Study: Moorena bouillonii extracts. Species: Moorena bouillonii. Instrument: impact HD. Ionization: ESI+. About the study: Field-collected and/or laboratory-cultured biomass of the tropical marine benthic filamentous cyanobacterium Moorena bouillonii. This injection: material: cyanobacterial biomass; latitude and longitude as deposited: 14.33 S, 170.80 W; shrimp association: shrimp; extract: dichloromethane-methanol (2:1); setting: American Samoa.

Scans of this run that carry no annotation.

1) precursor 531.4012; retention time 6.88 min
1) (531.399;75)
2) (444.360;26)
3) (253.088;191)
4) (209.097;196)
5) (199.128;30)
6) (192.089;116)
7) (191.085;999)
8) (175.126;35)
9) (171.096;31)
10) (161.110;40)
11) (159.094;47)
12) (157.080;33)
13) (147.092;40)
14) (131.059;34)
15) (121.075;46)
16) (119.059;34)
17) (105.040;30)
18) (104.971;112)

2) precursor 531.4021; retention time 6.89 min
1) (253.090;166)
2) (209.096;149)
3) (197.112;22)
4) (192.087;93)
5) (191.085;999)
6) (185.112;21)
7) (171.093;26)
8) (161.112;20)
9) (159.094;33)
10) (145.078;34)
11) (133.078;29)
12) (121.074;33)
13) (119.059;37)
14) (105.042;33)
15) (104.973;59)

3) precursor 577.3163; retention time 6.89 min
1) (577.316;999)
2) (575.410;21)
3) (549.317;29)
4) (537.274;40)
5) (536.271;280)
6) (535.268;626)
7) (534.260;52)
8) (533.251;39)
9) (508.274;27)
10) (507.273;74)
11) (506.230;24)
12) (462.234;57)
13) (461.229;84)
14) (448.218;22)
15) (447.212;47)
16) (435.245;28)
17) (227.184;24)
18) (105.042;24)

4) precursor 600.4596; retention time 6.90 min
1) (600.460;101)
2) (376.265;31)
3) (375.262;234)
4) (374.259;999)
5) (165.107;21)
6) (138.027;24)
7) (116.043;159)
8) (98.030;24)

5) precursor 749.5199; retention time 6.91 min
1) (749.520;999)
2) (747.528;11)
3) (747.460;10)
4) (746.591;9)
5) (691.358;16)
6) (633.295;10)
7) (577.310;9)
8) (497.292;29)
9) (496.292;68)
10) (495.288;253)
11) (473.308;16)
12) (467.259;10)
13) (312.251;21)
14) (311.249;19)
15) (243.098;11)
16) (243.067;10)
17) (237.208;14)
18) (127.015;8)

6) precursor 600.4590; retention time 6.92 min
1) (600.457;103)
2) (376.266;21)
3) (375.263;256)
4) (374.258;999)
5) (138.028;24)
6) (116.043;172)
7) (98.030;26)

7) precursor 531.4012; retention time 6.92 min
1) (254.093;27)
2) (253.090;148)
3) (209.097;137)
4) (203.160;27)
5) (192.089;101)
6) (191.085;999)
7) (175.127;34)
8) (173.113;33)
9) (171.094;27)
10) (159.094;37)
11) (157.078;36)
12) (147.092;21)
13) (145.077;49)
14) (133.077;49)
15) (121.076;26)
16) (119.057;32)
17) (105.041;40)
18) (95.056;25)

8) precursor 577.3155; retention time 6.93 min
1) (577.316;999)
2) (575.414;24)
3) (575.300;30)
4) (549.320;23)
5) (537.272;27)
6) (536.272;290)
7) (535.268;772)
8) (534.257;84)
9) (533.252;33)
10) (518.257;17)
11) (508.275;19)
12) (507.269;64)
13) (506.232;24)
14) (462.234;33)
15) (461.227;76)
16) (448.218;22)
17) (447.216;25)
18) (435.245;37)

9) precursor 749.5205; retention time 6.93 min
1) (749.520;999)
2) (747.744;12)
3) (747.701;12)
4) (747.625;13)
5) (747.562;12)
6) (746.721;20)
7) (746.682;16)
8) (691.350;27)
9) (633.306;29)
10) (578.322;14)
11) (577.310;13)
12) (573.281;24)
13) (496.292;71)
14) (495.290;204)
15) (473.302;12)
16) (413.264;13)
17) (312.252;12)
18) (311.247;40)

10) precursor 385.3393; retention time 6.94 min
1) (385.337;280)
2) (367.326;105)
3) (255.197;60)
4) (241.179;69)
5) (191.123;58)
6) (185.111;57)
7) (159.094;65)
8) (149.108;69)
9) (135.091;56)
10) (133.075;60)
11) (123.054;159)
12) (121.075;73)
13) (110.040;59)
14) (109.072;84)
15) (109.036;999)
16) (98.038;56)
17) (97.035;772)
18) (95.055;66)

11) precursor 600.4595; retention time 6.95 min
1) (600.460;111)
2) (376.263;29)
3) (375.262;273)
4) (374.258;999)
5) (319.146;26)
6) (116.043;144)
7) (98.031;40)

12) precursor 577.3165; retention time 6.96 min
1) (577.316;999)
2) (575.446;19)
3) (575.400;20)
4) (575.297;20)
5) (549.311;27)
6) (537.272;40)
7) (536.271;229)
8) (535.267;688)
9) (534.262;56)
10) (533.255;34)
11) (507.272;89)
12) (462.233;43)
13) (461.229;82)
14) (447.213;55)
15) (435.248;26)
16) (433.229;21)
17) (298.167;21)
18) (107.057;26)

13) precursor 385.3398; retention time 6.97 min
1) (385.340;367)
2) (367.327;114)
3) (163.088;52)
4) (159.095;81)
5) (149.108;76)
6) (147.092;70)
7) (145.078;64)
8) (135.090;50)
9) (123.091;48)
10) (123.054;176)
11) (119.059;51)
12) (110.041;81)
13) (109.073;54)
14) (109.037;999)
15) (107.057;66)
16) (97.035;634)
17) (95.056;73)
18) (81.038;55)

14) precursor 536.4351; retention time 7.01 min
1) (444.369;999)
2) (239.166;542)
3) (211.131;474)
4) (209.116;442)
5) (185.114;588)
6) (177.142;476)
7) (175.127;488)
8) (171.095;755)
9) (169.079;539)
10) (161.111;441)
11) (159.094;594)
12) (157.078;773)
13) (145.077;514)
14) (133.076;780)
15) (121.074;567)
16) (119.059;788)
17) (107.058;500)
18) (105.041;620)

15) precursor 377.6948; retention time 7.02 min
1) (375.266;93)
2) (273.115;144)
3) (267.114;84)
4) (266.109;619)
5) (258.112;190)
6) (257.105;103)
7) (252.110;147)
8) (245.104;354)
9) (243.105;999)
10) (236.099;69)
11) (231.103;63)
12) (185.118;65)
13) (184.113;688)
14) (166.101;526)
15) (122.070;70)
16) (121.074;69)
17) (107.057;60)
18) (105.041;531)

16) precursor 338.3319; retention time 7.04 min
1) (338.330;199)
2) (321.303;75)
3) (257.251;111)
4) (256.249;999)
5) (205.175;79)
6) (177.147;63)
7) (163.126;60)
8) (135.093;89)
9) (121.077;57)
10) (116.044;81)
11) (109.074;67)
12) (107.058;55)
13) (97.072;80)
14) (95.056;94)
15) (83.053;56)

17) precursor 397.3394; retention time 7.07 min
1) (397.341;999)
2) (395.344;210)
3) (395.186;94)
4) (394.342;225)
5) (261.238;75)
6) (211.077;78)
7) (175.093;74)
8) (163.129;73)
9) (161.074;230)
10) (135.095;151)
11) (109.037;382)
12) (105.041;106)
13) (97.035;348)
14) (95.055;115)
15) (83.052;100)
16) (69.037;77)

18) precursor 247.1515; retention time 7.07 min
1) (165.091;114)
2) (149.066;41)
3) (148.063;177)
4) (125.063;58)
5) (124.061;999)
6) (107.032;52)
7) (83.030;63)

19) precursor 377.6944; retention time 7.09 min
1) (273.117;208)
2) (266.111;336)
3) (258.111;311)
4) (257.104;119)
5) (245.102;466)
6) (243.104;999)
7) (236.097;159)
8) (231.106;107)
9) (229.106;156)
10) (195.156;87)
11) (184.113;893)
12) (167.103;131)
13) (166.101;543)
14) (138.102;125)
15) (122.071;128)
16) (107.056;119)
17) (105.041;772)
18) (97.071;91)

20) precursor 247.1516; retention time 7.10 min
1) (165.092;165)
2) (148.063;159)
3) (125.065;77)
4) (124.061;999)
5) (107.032;89)
6) (83.028;28)

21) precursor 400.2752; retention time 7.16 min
1) (400.275;999)
2) (213.148;20)
3) (206.100;15)
4) (157.080;20)
5) (149.110;23)
6) (135.093;19)
7) (123.088;23)
8) (109.037;151)
9) (107.059;19)
10) (105.042;22)
11) (97.035;93)
12) (95.056;17)

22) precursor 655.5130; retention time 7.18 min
1) (653.465;80)
2) (624.489;164)
3) (623.487;413)
4) (547.429;80)
5) (516.411;77)
6) (515.409;186)
7) (485.392;90)
8) (483.378;100)
9) (453.365;86)
10) (375.262;82)
11) (374.260;291)
12) (284.140;98)
13) (283.139;365)
14) (208.083;138)
15) (207.081;999)
16) (178.069;72)
17) (177.068;851)
18) (163.049;80)

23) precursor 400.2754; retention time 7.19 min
1) (400.275;999)
2) (398.346;27)
3) (381.348;27)
4) (206.100;17)
5) (187.131;19)
6) (183.092;15)
7) (163.090;25)
8) (149.106;21)
9) (147.091;17)
10) (137.033;15)
11) (123.054;33)
12) (109.036;183)
13) (107.057;26)
14) (97.035;142)
15) (95.058;20)

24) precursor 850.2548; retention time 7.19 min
1) (445.111;89)
2) (430.082;123)
3) (429.083;254)
4) (372.093;150)
5) (371.093;354)
6) (360.023;93)
7) (359.019;393)
8) (357.060;196)
9) (356.061;374)
10) (355.061;999)
11) (341.008;103)
12) (300.050;100)
13) (299.050;312)
14) (297.070;89)
15) (284.998;184)
16) (281.039;134)
17) (225.026;88)
18) (223.047;237)

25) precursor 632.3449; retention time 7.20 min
1) (632.345;318)
2) (598.366;69)
3) (597.371;82)
4) (596.369;210)
5) (593.277;96)
6) (580.357;80)
7) (579.358;98)
8) (578.354;236)
9) (575.299;78)
10) (533.250;69)
11) (418.149;229)
12) (417.157;69)
13) (416.150;275)
14) (382.171;315)
15) (381.176;212)
16) (380.173;999)
17) (201.145;159)
18) (123.089;67)

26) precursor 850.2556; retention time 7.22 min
1) (445.116;109)
2) (430.085;70)
3) (429.082;231)
4) (372.093;143)
5) (371.093;263)
6) (360.020;100)
7) (359.019;308)
8) (357.060;173)
9) (356.061;361)
10) (355.060;999)
11) (341.008;86)
12) (300.050;88)
13) (299.050;359)
14) (284.997;173)
15) (281.039;88)
16) (225.027;77)
17) (223.047;165)
18) (167.034;67)

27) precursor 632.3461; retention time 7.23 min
1) (632.348;324)
2) (629.493;87)
3) (598.365;99)
4) (596.364;156)
5) (593.278;90)
6) (579.366;77)
7) (578.359;250)
8) (575.306;66)
9) (418.149;227)
10) (416.151;293)
11) (382.171;302)
12) (381.177;227)
13) (380.174;999)
14) (376.264;73)
15) (375.261;379)
16) (374.259;377)
17) (201.145;113)
18) (116.042;92)

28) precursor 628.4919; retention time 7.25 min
1) (628.492;106)
2) (380.173;52)
3) (376.267;27)
4) (375.262;244)
5) (374.258;999)
6) (352.272;26)
7) (116.044;142)
8) (98.031;44)

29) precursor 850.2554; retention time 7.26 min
1) (430.086;111)
2) (429.085;191)
3) (373.087;87)
4) (372.091;111)
5) (371.093;345)
6) (360.021;112)
7) (359.020;320)
8) (357.060;214)
9) (356.061;369)
10) (355.061;999)
11) (341.009;140)
12) (301.046;101)
13) (300.052;122)
14) (299.051;319)
15) (297.067;88)
16) (284.996;203)
17) (225.027;153)
18) (223.047;320)

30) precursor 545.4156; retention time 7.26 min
1) (545.411;126)
2) (267.104;40)
3) (223.114;35)
4) (192.089;117)
5) (191.085;999)
6) (105.040;20)

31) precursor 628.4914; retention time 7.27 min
1) (628.490;101)
2) (376.263;33)
3) (375.262;266)
4) (374.259;999)
5) (116.043;174)
6) (98.031;49)

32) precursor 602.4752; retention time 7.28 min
1) (602.473;89)
2) (599.472;24)
3) (376.267;22)
4) (375.262;248)
5) (374.258;999)
6) (165.106;28)
7) (117.046;24)
8) (116.043;198)
9) (98.031;45)

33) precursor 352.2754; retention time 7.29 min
1) (352.272;69)
2) (293.122;106)
3) (163.127;126)
4) (149.108;73)
5) (135.093;95)
6) (122.075;52)
7) (121.073;66)
8) (116.044;947)
9) (111.052;139)
10) (109.075;54)
11) (98.031;999)
12) (97.073;92)
13) (95.056;77)
14) (81.037;63)
15) (70.032;103)

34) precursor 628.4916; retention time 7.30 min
1) (628.491;94)
2) (376.264;30)
3) (375.262;259)
4) (374.259;999)
5) (116.044;180)
6) (98.031;54)

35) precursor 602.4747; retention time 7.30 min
1) (602.474;83)
2) (376.265;22)
3) (375.262;250)
4) (374.258;999)
5) (138.028;22)
6) (116.044;191)
7) (98.031;51)

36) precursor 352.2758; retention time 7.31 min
1) (352.275;108)
2) (293.125;52)
3) (235.078;52)
4) (173.112;48)
5) (163.126;105)
6) (135.089;43)
7) (123.091;83)
8) (117.050;73)
9) (116.043;973)
10) (111.089;72)
11) (109.073;75)
12) (107.057;113)
13) (98.030;999)
14) (95.055;80)
15) (70.031;90)
16) (69.035;44)

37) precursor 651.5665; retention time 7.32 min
1) (649.483;26)
2) (649.432;20)
3) (397.335;21)
4) (353.277;53)
5) (352.277;222)
6) (277.166;24)
7) (268.254;20)
8) (219.196;22)
9) (117.048;60)
10) (116.043;999)
11) (98.030;175)

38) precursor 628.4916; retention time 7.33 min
1) (628.491;84)
2) (376.265;31)
3) (375.262;251)
4) (374.259;999)
5) (116.043;166)
6) (98.030;45)

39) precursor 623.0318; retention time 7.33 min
1) (623.032;999)
2) (558.015;303)
3) (541.008;98)
4) (540.004;871)
5) (477.985;320)
6) (475.989;178)
7) (457.978;40)
8) (455.983;141)
9) (415.967;112)
10) (413.971;123)
11) (393.963;145)
12) (374.259;492)
13) (352.276;48)
14) (351.951;66)
15) (331.945;100)
16) (289.930;45)
17) (116.044;246)
18) (98.030;57)

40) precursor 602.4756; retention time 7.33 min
1) (602.478;74)
2) (376.267;32)
3) (375.263;241)
4) (374.259;999)
5) (352.275;22)
6) (138.029;23)
7) (116.043;203)
8) (98.031;37)

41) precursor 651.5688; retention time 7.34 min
1) (397.335;34)
2) (374.256;26)
3) (353.279;58)
4) (352.276;290)
5) (237.206;59)
6) (130.060;25)
7) (117.047;85)
8) (116.043;999)
9) (98.030;233)

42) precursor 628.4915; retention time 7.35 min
1) (628.491;98)
2) (376.265;28)
3) (375.262;248)
4) (374.259;999)
5) (116.043;155)
6) (98.031;41)

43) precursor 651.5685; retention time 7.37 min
1) (374.261;43)
2) (353.278;55)
3) (352.275;273)
4) (237.205;37)
5) (130.062;28)
6) (117.046;72)
7) (116.043;999)
8) (98.031;238)

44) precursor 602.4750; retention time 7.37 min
1) (602.479;81)
2) (600.480;37)
3) (599.478;86)
4) (564.383;41)
5) (376.264;27)
6) (375.262;268)
7) (374.259;999)
8) (165.105;21)
9) (138.027;29)
10) (120.017;23)
11) (116.043;146)
12) (98.031;75)

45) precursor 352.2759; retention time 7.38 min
1) (352.273;49)
2) (293.130;21)
3) (177.142;32)
4) (163.127;103)
5) (123.092;44)
6) (121.076;26)
7) (117.047;54)
8) (116.044;999)
9) (111.090;42)
10) (111.052;35)
11) (109.073;49)
12) (107.058;29)
13) (99.033;45)
14) (98.030;886)
15) (97.070;26)
16) (93.039;23)
17) (83.054;36)
18) (70.030;30)

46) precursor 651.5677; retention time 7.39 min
1) (374.257;73)
2) (353.279;76)
3) (352.276;190)
4) (237.204;30)
5) (117.047;59)
6) (116.043;999)
7) (98.030;201)

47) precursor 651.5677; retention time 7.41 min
1) (374.260;99)
2) (353.280;51)
3) (352.275;208)
4) (268.251;22)
5) (237.206;28)
6) (117.047;65)
7) (116.044;999)
8) (99.034;21)
9) (98.030;217)

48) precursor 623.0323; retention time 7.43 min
1) (623.032;999)
2) (558.015;286)
3) (541.007;109)
4) (540.004;906)
5) (477.986;365)
6) (475.990;217)
7) (457.979;57)
8) (455.982;171)
9) (415.966;128)
10) (413.970;125)
11) (393.964;199)
12) (374.259;167)
13) (353.947;44)
14) (351.952;86)
15) (333.940;44)
16) (331.943;112)
17) (289.932;56)
18) (116.044;98)

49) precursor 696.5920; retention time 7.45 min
1) (696.592;999)
2) (694.520;15)
3) (694.372;14)
4) (693.509;19)
5) (693.439;12)
6) (660.499;13)
7) (611.657;11)
8) (401.281;60)
9) (400.277;257)
10) (369.276;11)
11) (312.290;17)
12) (311.282;15)
13) (248.188;10)
14) (208.893;12)
15) (206.098;18)
16) (193.065;12)
17) (190.882;46)
18) (121.074;13)

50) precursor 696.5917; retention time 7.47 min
1) (696.592;999)
2) (694.542;16)
3) (694.505;11)
4) (694.445;12)
5) (694.362;11)
6) (693.348;14)
7) (662.499;11)
8) (660.487;11)
9) (416.274;16)
10) (402.280;11)
11) (401.278;66)
12) (400.276;273)
13) (355.061;10)
14) (334.226;10)
15) (311.284;24)
16) (248.185;11)
17) (193.062;20)
18) (190.883;49)

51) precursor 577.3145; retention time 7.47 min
1) (577.315;999)
2) (575.421;30)
3) (575.308;34)
4) (574.437;32)
5) (549.322;21)
6) (537.271;59)
7) (536.273;214)
8) (535.270;635)
9) (534.257;33)
10) (533.260;35)
11) (508.274;51)
12) (507.269;83)
13) (506.222;28)
14) (462.240;24)
15) (461.224;37)
16) (435.252;40)
17) (434.254;17)
18) (433.194;18)

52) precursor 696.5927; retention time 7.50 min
1) (696.592;999)
2) (694.645;9)
3) (694.574;8)
4) (693.544;11)
5) (693.500;9)
6) (402.283;10)
7) (401.281;90)
8) (400.276;274)
9) (380.172;10)
10) (311.289;22)
11) (268.250;11)
12) (206.100;17)
13) (196.972;9)
14) (193.064;20)
15) (190.883;58)

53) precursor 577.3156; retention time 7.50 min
1) (577.316;999)
2) (575.538;25)
3) (575.409;54)
4) (575.302;50)
5) (574.536;26)
6) (574.478;19)
7) (574.421;29)
8) (549.327;30)
9) (537.268;49)
10) (536.271;212)
11) (535.270;574)
12) (534.260;73)
13) (518.255;19)
14) (517.260;26)
15) (507.265;65)
16) (461.225;21)
17) (447.214;32)
18) (435.239;35)

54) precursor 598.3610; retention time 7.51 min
1) (598.361;305)
2) (565.383;83)
3) (564.384;285)
4) (563.387;445)
5) (562.384;999)
6) (526.407;25)
7) (520.373;48)
8) (165.104;20)

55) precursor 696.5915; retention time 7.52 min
1) (696.593;999)
2) (694.380;15)
3) (693.448;10)
4) (693.357;10)
5) (661.504;10)
6) (660.504;10)
7) (402.283;11)
8) (401.277;76)
9) (400.275;270)
10) (334.224;10)
11) (312.282;9)
12) (311.281;20)
13) (268.259;12)
14) (248.183;11)
15) (206.099;10)
16) (193.063;23)
17) (190.884;19)
18) (109.071;9)

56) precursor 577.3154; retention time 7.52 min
1) (577.317;999)
2) (575.478;29)
3) (575.379;38)
4) (575.301;42)
5) (574.430;54)
6) (549.317;22)
7) (537.273;58)
8) (536.272;270)
9) (535.268;520)
10) (534.265;52)
11) (533.252;18)
12) (517.253;33)
13) (507.270;65)
14) (462.231;22)
15) (447.219;27)
16) (435.253;26)
17) (177.145;20)

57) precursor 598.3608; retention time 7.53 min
1) (598.362;340)
2) (596.471;24)
3) (595.379;29)
4) (566.387;21)
5) (565.387;70)
6) (564.383;322)
7) (563.387;351)
8) (562.384;999)
9) (557.246;20)
10) (526.403;70)
11) (522.374;36)
12) (520.372;29)
13) (348.226;22)
14) (317.181;22)
15) (211.133;25)
16) (165.108;24)

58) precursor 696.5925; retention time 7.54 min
1) (696.592;999)
2) (693.631;9)
3) (693.542;12)
4) (416.271;9)
5) (402.284;22)
6) (401.279;92)
7) (400.276;384)
8) (312.285;17)
9) (311.285;24)
10) (248.183;11)
11) (193.063;25)
12) (190.882;30)

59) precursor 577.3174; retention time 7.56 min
1) (577.317;999)
2) (575.464;31)
3) (575.415;43)
4) (575.305;55)
5) (549.316;22)
6) (537.277;39)
7) (536.273;241)
8) (535.269;743)
9) (534.256;34)
10) (517.265;23)
11) (508.272;21)
12) (507.270;42)
13) (462.232;29)
14) (461.228;28)
15) (436.253;32)
16) (435.248;28)
17) (278.133;20)
18) (105.040;21)

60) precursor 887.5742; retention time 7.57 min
1) (887.574;268)
2) (885.560;37)
3) (870.569;67)
4) (869.562;58)
5) (611.277;34)
6) (610.273;181)
7) (609.272;579)
8) (608.263;178)
9) (593.265;60)
10) (592.264;376)
11) (591.260;999)
12) (560.238;48)
13) (559.232;89)
14) (550.248;34)
15) (549.247;144)
16) (548.237;43)
17) (532.236;41)
18) (531.237;128)

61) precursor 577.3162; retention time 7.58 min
1) (577.316;999)
2) (575.465;50)
3) (575.376;54)
4) (575.294;52)
5) (549.323;30)
6) (537.281;51)
7) (536.269;305)
8) (535.267;708)
9) (534.267;40)
10) (533.255;28)
11) (517.251;37)
12) (507.272;91)
13) (506.225;41)
14) (462.237;23)
15) (461.224;26)
16) (447.207;41)
17) (435.253;26)
18) (319.214;32)

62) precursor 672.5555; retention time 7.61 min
1) (672.547;109)
2) (670.579;52)
3) (670.531;23)
4) (669.557;59)
5) (669.506;26)
6) (505.517;29)
7) (504.510;69)
8) (396.256;25)
9) (395.251;83)
10) (394.247;386)
11) (350.261;22)
12) (291.237;229)
13) (290.233;999)
14) (276.114;36)
15) (227.199;26)
16) (226.201;203)
17) (126.974;56)
18) (105.038;23)

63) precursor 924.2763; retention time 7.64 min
1) (445.115;155)
2) (431.079;91)
3) (430.085;133)
4) (429.084;430)
5) (373.088;120)
6) (372.094;129)
7) (371.093;427)
8) (360.020;91)
9) (359.021;337)
10) (357.058;201)
11) (356.063;316)
12) (355.061;999)
13) (341.008;85)
14) (299.051;241)
15) (297.071;81)
16) (284.998;139)
17) (281.039;92)
18) (223.046;148)

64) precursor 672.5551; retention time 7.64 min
1) (672.554;115)
2) (670.569;59)
3) (670.470;32)
4) (670.341;26)
5) (669.552;56)
6) (504.514;88)
7) (396.254;36)
8) (395.252;68)
9) (394.250;412)
10) (311.285;28)
11) (291.236;177)
12) (290.233;999)
13) (276.114;44)
14) (227.203;60)
15) (226.199;299)
16) (156.118;52)
17) (139.088;28)
18) (126.976;27)

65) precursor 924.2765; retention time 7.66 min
1) (446.114;87)
2) (445.116;116)
3) (431.082;80)
4) (430.082;144)
5) (429.083;276)
6) (373.090;124)
7) (372.097;197)
8) (371.093;335)
9) (360.022;80)
10) (359.021;370)
11) (357.058;173)
12) (356.062;320)
13) (355.061;999)
14) (299.050;280)
15) (297.071;97)
16) (284.997;116)
17) (281.040;93)
18) (223.047;153)

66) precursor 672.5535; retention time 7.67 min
1) (672.555;105)
2) (670.567;137)
3) (670.498;56)
4) (669.558;135)
5) (669.324;34)
6) (505.510;37)
7) (504.514;87)
8) (395.252;117)
9) (394.249;357)
10) (291.238;153)
11) (290.233;999)
12) (248.118;38)
13) (227.201;54)
14) (226.200;540)
15) (156.115;31)
16) (142.097;33)
17) (126.973;72)
18) (125.105;28)

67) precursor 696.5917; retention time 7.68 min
1) (696.593;999)
2) (694.492;5)
3) (401.281;70)
4) (400.276;250)
5) (380.175;7)
6) (312.285;7)
7) (311.285;5)
8) (248.185;6)
9) (206.098;10)
10) (193.063;19)
11) (190.883;7)

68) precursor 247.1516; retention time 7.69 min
1) (189.094;25)
2) (165.092;143)
3) (148.063;216)
4) (125.059;49)
5) (124.061;999)

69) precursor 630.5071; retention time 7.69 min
1) (630.510;99)
2) (375.263;260)
3) (374.259;999)
4) (116.043;141)
5) (109.072;22)
6) (98.030;54)

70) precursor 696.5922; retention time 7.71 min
1) (696.592;999)
2) (402.287;8)
3) (401.280;78)
4) (400.276;309)
5) (380.168;9)
6) (334.227;9)
7) (311.285;6)
8) (248.185;6)
9) (206.098;15)
10) (193.063;24)
11) (190.880;8)

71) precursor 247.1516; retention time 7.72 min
1) (189.091;49)
2) (165.093;55)
3) (149.064;22)
4) (148.063;177)
5) (125.063;128)
6) (124.061;999)
7) (107.031;85)
8) (83.029;34)

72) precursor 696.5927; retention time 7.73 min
1) (696.592;999)
2) (402.288;10)
3) (401.281;70)
4) (400.276;327)
5) (380.176;11)
6) (248.183;13)
7) (206.096;10)
8) (193.065;21)

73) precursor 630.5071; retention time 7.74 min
1) (630.505;89)
2) (376.264;30)
3) (375.262;272)
4) (374.258;999)
5) (352.277;21)
6) (116.043;166)
7) (98.031;48)

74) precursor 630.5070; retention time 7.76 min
1) (630.505;91)
2) (376.266;34)
3) (375.262;245)
4) (374.258;999)
5) (116.043;157)
6) (98.031;49)
